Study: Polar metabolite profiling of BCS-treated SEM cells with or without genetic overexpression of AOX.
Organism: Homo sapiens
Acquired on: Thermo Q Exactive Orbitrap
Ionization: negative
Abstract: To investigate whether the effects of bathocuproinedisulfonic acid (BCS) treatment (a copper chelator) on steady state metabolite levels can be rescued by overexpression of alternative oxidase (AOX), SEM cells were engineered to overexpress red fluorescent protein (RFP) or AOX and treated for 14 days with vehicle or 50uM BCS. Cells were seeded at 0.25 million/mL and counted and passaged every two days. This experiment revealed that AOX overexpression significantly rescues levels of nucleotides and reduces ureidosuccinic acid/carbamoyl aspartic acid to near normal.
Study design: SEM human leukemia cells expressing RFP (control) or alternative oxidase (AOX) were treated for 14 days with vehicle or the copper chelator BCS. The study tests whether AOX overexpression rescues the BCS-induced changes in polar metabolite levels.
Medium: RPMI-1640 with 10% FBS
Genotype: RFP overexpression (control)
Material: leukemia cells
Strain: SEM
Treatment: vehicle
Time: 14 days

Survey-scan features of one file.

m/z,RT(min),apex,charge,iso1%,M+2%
82.973,18.03,1.7e5,-,-,-
840.762,18.03,1.7e5,-,-,-
82.087,18.03,1.3e5,-,-,-
401.077,18.03,1.0e5,-,-,-
162.973,18.03,9.4e4,-,-,-
387.879,18.03,6.6e4,-,-,-
269.928,18.05,3.3e5,-,-,-
230.936,18.05,1.1e6,-,-,-
732.094,18.05,6.0e5,-,-,-
162.953,18.05,4.4e5,-,-,-
99.006,18.05,3.6e5,-,-,-
188.930,18.05,3.0e5,-,-,-
270.929,18.05,2.7e5,-,-,-
825.397,18.05,1.8e5,-,-,-
136.983,18.05,1.5e5,-,-,-
76.200,18.05,1.3e5,-,-,-
145.051,18.05,1.2e5,-,-,-
359.891,18.05,1.1e5,-,-,-
163.994,18.05,1.0e5,-,-,-
349.389,18.05,8.9e4,-,-,-
418.904,18.05,8.1e4,-,-,-
164.978,18.08,1.0e6,-,-,-
296.908,18.08,8.2e5,-,-,-
277.925,18.08,6.4e5,-,-,-
895.373,18.08,5.2e5,-,-,-
190.943,18.08,5.1e5,-,-,-
812.748,18.08,2.2e5,-,-,-
140.934,18.08,1.4e5,-,-,-
311.939,18.08,1.2e5,-,-,-
189.007,18.08,1.2e5,-,-,-
102.990,18.08,1.0e5,-,-,-
369.386,18.08,9.1e4,-,-,-
478.857,18.10,1.1e5,-,-,-
440.810,18.10,7.0e4,-,-,-
144.975,18.10,1.2e6,-,-,-
220.179,18.10,3.9e5,-,-,-
123.971,18.10,3.5e5,-,-,-
134.973,18.10,2.2e5,-,-,-
297.914,18.10,1.9e5,-,-,-
230.947,18.10,1.8e5,-,-,-
229.022,18.10,1.8e5,-,-,-
235.170,18.10,1.5e5,-,-,-
218.968,18.10,1.4e5,-,-,-
139.001,18.10,9.9e4,-,-,-
127.076,18.10,9.6e4,-,-,-
93.001,18.10,9.4e4,-,-,-
401.077,18.10,8.9e4,-,-,-
229.027,18.10,8.9e4,-,-,-
634.297,18.10,7.8e4,-,-,-
667.284,18.10,7.7e4,-,-,-
93.019,18.10,7.0e4,-,-,-
257.922,18.13,1.9e5,-,-,-
122.931,18.13,1.1e5,-,-,-
294.768,18.13,1.1e5,-,-,-
96.977,18.13,8.4e4,-,-,-
527.330,18.13,6.3e4,-,-,-
306.922,18.15,1.3e5,-,-,-
71.013,18.15,1.0e5,-,-,-
154.015,18.15,8.0e4,-,-,-
100.040,18.18,7.1e4,-,-,-
155.108,18.18,6.9e4,-,-,-
207.953,18.20,7.5e4,-,-,-
418.866,18.20,6.5e4,-,-,-
266.929,18.23,1.2e5,-,-,-
115.003,18.23,8.3e4,-,-,-
154.947,18.23,7.7e4,-,-,-
873.717,18.23,6.9e4,-,-,-
135.945,18.23,6.4e4,-,-,-
200.957,18.28,1.2e5,-,-,-
799.730,18.30,1.7e5,-,-,-
852.714,18.30,1.6e5,-,-,-
693.766,18.30,1.5e5,-,-,-
673.769,18.30,1.5e5,1,24,-
726.750,18.30,1.4e5,-,-,-
832.714,18.30,1.3e5,-,-,-
461.837,18.30,7.0e4,-,-,-
885.698,18.30,6.9e4,-,-,-
246.942,18.30,6.0e4,-,-,-
408.855,18.32,3.9e5,-,-,-
355.873,18.32,3.7e5,-,-,-
640.782,18.32,1.3e5,-,-,-
620.785,18.32,1.1e5,-,-,-
567.802,18.32,1.0e5,-,-,-
522.805,18.33,5.3e5,-,-,-
746.747,18.33,1.7e5,-,-,-
946.671,18.33,1.5e5,-,-,-
668.764,18.33,1.2e5,-,-,-
905.695,18.33,1.1e5,-,-,-
587.797,18.33,9.2e4,-,-,-
648.768,18.34,7.1e4,-,-,-
116.928,18.35,4.3e5,-,-,-
628.773,18.35,4.2e5,1,12,-
562.800,18.35,3.4e5,-,-,-
840.705,18.35,3.4e5,-,-,-
375.869,18.35,2.7e5,-,-,-
734.737,18.35,2.4e5,-,-,-
754.736,18.35,1.4e5,-,-,-
681.756,18.35,9.5e4,1,39,-
288.895,18.35,9.0e4,-,-,-
787.722,18.35,8.9e4,-,-,-
311.881,18.35,7.7e4,-,-,-
392.881,18.35,7.3e4,-,-,-
351.874,18.35,6.0e4,-,-,-
456.834,18.37,8.6e5,1,5,-
312.875,18.37,1.7e5,-,-,-
284.898,18.37,1.0e5,-,-,-
856.679,18.38,1.6e5,-,-,-
286.916,18.38,1.5e5,-,-,-
326.909,18.38,9.4e4,-,-,-
636.760,18.38,7.3e4,-,-,-
272.900,18.38,6.4e4,-,-,-
246.910,18.38,5.8e4,-,-,-
656.755,18.38,5.8e4,1,44,-
363.860,18.39,1.1e5,-,-,-
383.856,18.39,7.9e4,1,23,-
689.743,18.39,6.7e4,-,-,-
432.873,18.39,6.0e4,-,-,-
664.742,18.39,5.9e4,-,-,-
472.808,18.40,3.8e5,-,-,-
538.779,18.40,2.7e5,1,9,13
644.746,18.40,1.6e5,1,16,14
750.714,18.40,1.5e5,-,-,-
424.829,18.40,1.5e5,-,-,-
578.773,18.40,1.4e5,-,-,-
432.816,18.43,6.2e5,1,7,13
180.932,18.43,1.3e5,-,-,-
660.720,18.43,1.1e5,1,25,22
766.687,18.43,9.9e4,-,-,-
220.944,18.43,9.9e4,-,-,-
368.842,18.43,9.5e4,-,-,-
485.798,18.43,6.1e4,-,-,-
474.806,18.43,6.0e4,-,-,-
366.844,18.45,8.0e5,-,-,-
488.782,18.45,2.5e5,1,7,18
554.755,18.45,1.8e5,1,6,28
328.849,18.45,1.6e5,-,-,-
594.747,18.45,8.8e4,-,-,-
326.852,18.45,1.2e6,-,-,-
129.019,18.45,4.0e5,-,-,-
200.942,18.45,1.5e5,-,-,-
161.957,18.45,1.3e5,-,-,-
184.929,18.45,1.0e5,-,-,-
112.988,18.45,9.9e4,-,-,-
180.952,18.45,8.6e4,-,-,-
782.661,18.45,8.4e4,-,-,-
676.696,18.45,8.0e4,1,44,29
610.723,18.45,7.3e4,-,-,-
448.789,18.47,4.5e5,1,6,19
570.729,18.47,1.5e5,-,-,-
384.816,18.47,1.1e5,-,-,-
440.803,18.47,6.2e4,1,37,-
692.670,18.47,5.9e4,1,40,-
140.940,18.48,2.1e5,-,-,-
504.756,18.48,1.7e5,-,-,-
156.952,18.48,1.6e5,-,-,-
304.869,18.48,8.1e4,-,-,-
93.019,18.48,7.1e4,-,-,-
382.818,18.50,5.5e5,-,-,-
302.890,18.50,6.1e4,-,-,-
342.826,18.50,8.8e5,-,-,-
464.763,18.50,3.7e5,1,7,31
194.908,18.50,2.2e5,-,-,-
708.643,18.50,7.0e4,-,-,-
626.697,18.50,5.9e4,-,-,-
344.824,18.52,1.6e5,-,-,-
520.729,18.52,1.4e5,-,-,-
586.702,18.52,1.3e5,-,-,-
398.792,18.53,4.4e5,-,-,-
400.790,18.53,1.0e5,-,-,-
602.676,18.55,1.0e5,-,-,-
482.735,18.55,9.7e4,-,-,-
480.737,18.55,2.8e5,-,-,-
320.844,18.55,1.5e5,-,-,-
97.984,18.55,8.5e4,-,-,-
141.974,18.55,7.4e4,-,-,-
580.694,18.55,7.0e4,-,-,-
119.002,18.55,5.7e4,-,-,-
95.986,18.58,1.1e6,-,-,-
358.799,18.58,6.9e5,1,4,31
278.852,18.58,2.9e5,-,-,-
536.702,18.60,1.0e5,-,-,-
198.905,18.61,1.2e6,1,2,-
118.958,18.61,4.6e5,-,-,-
414.766,18.61,3.4e5,-,-,-
74.968,18.61,1.3e5,-,-,-
618.652,18.61,9.7e4,-,-,-
240.857,18.61,6.4e4,-,-,-
216.916,18.61,5.9e4,-,-,-
538.700,18.61,5.8e4,-,-,-
292.827,18.62,7.2e5,1,3,31
374.773,18.62,3.9e5,-,-,-
496.711,18.62,2.3e5,-,-,-
416.764,18.62,1.1e5,-,-,-
634.626,18.62,7.3e4,-,-,-
338.816,18.62,6.9e4,-,-,-
432.738,18.62,6.0e4,-,-,-
154.915,18.63,1.1e6,-,-,-
139.975,18.63,9.2e5,-,-,-
336.817,18.63,2.5e5,-,-,-
156.913,18.63,1.7e5,-,-,-
